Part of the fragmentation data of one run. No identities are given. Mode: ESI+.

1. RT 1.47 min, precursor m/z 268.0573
69.0339 10, 105.0336 100, 106.0369 10, 127.0390 5, 177.0545 4, 216.8899 4, 220.9066 6, 268.0579 65

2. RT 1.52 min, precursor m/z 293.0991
84.9598 12, 97.0285 7, 99.9756 5, 107.8732 5, 153.1673 5, 203.0653 6, 293.0993 100

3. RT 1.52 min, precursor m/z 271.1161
73.0288 6, 84.9598 29, 96.0437 4, 102.9702 6, 125.0598 7, 151.0393 18, 179.0697 6, 189.0552 5,
192.9106 6, 197.0814 6, 207.0667 7, 248.9007 22, 266.9086 6, 271.1173 100

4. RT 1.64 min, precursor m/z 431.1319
72.0807 5, 119.9029 5, 143.0863 6, 193.9830 6, 197.0611 9, 213.1602 7, 401.1199 12, 431.1313 100

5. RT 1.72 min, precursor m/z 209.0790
84.9599 100, 102.9703 16, 111.0442 5, 120.9809 4, 125.0598 5, 125.9863 26, 143.9970 39, 149.0599 6,
150.0665 7, 151.0391 6, 167.0708 5, 168.0770 11, 184.9694 8, 186.9648 5, 191.0685 15, 209.0790 21

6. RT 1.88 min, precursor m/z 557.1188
84.9598 10, 98.9753 24, 110.9755 5, 112.9908 10, 116.9861 13, 124.9914 10, 143.0020 32, 158.9968 40,
161.0122 33, 170.9965 5, 177.0071 26, 182.9964 16, 185.0123 44, 187.0280 4, 189.0066 6, 201.0070 42,
203.0224 40, 215.0233 5, 217.0382 5, 219.0178 100, 220.0214 6, 237.0270 17, 239.0226 15, 243.0177 4,
245.0329 13, 257.0330 13, 263.0444 4, 273.0276 14, 281.0321 10, 287.0421 5, 347.0674 30, 365.0768 5,
393.0717 4, 511.1103 15

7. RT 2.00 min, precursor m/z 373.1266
73.0469 5, 88.0894 4, 91.0574 22, 107.0993 3, 137.0596 9, 177.0535 5, 189.0548 4, 313.0843 4,
373.1256 100

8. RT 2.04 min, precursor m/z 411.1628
75.0454 1, 79.9090 1, 88.0760 1, 137.0597 22, 138.0630 1, 140.0684 8, 151.9594 1, 191.0704 1,
204.0755 5, 223.0242 1, 345.1323 2, 346.1432 1, 411.1628 100

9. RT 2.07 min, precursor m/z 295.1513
56.9654 1, 73.0288 2, 81.0704 1, 84.9595 2, 85.0287 2, 90.9770 2, 147.0439 3, 163.0368 2,
169.8479 1, 174.0723 1, 179.0723 1, 179.1066 2, 189.8698 1, 197.1176 2, 250.9377 2, 261.1325 2,
263.0888 3, 273.0641 2, 277.1057 2, 287.8249 2, 295.1512 100

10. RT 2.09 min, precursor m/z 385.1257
58.9202 4, 95.9509 4, 107.0491 5, 110.0717 5, 174.1660 5, 232.9274 18, 250.9402 6, 284.8354 5,
298.6786 5, 316.0974 5, 385.1268 100

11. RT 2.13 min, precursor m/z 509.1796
167.9762 6, 175.0365 47, 250.0974 7, 294.0671 7, 318.0188 8, 334.4039 7, 509.1789 100

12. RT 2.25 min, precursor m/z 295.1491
213.0435 23, 231.0541 100, 232.0579 8, 249.0645 38, 250.0672 4, 295.1508 80

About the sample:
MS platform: Q Exactive
Sample: run type: medium control; material: bedding
Study: ONR RatStudy
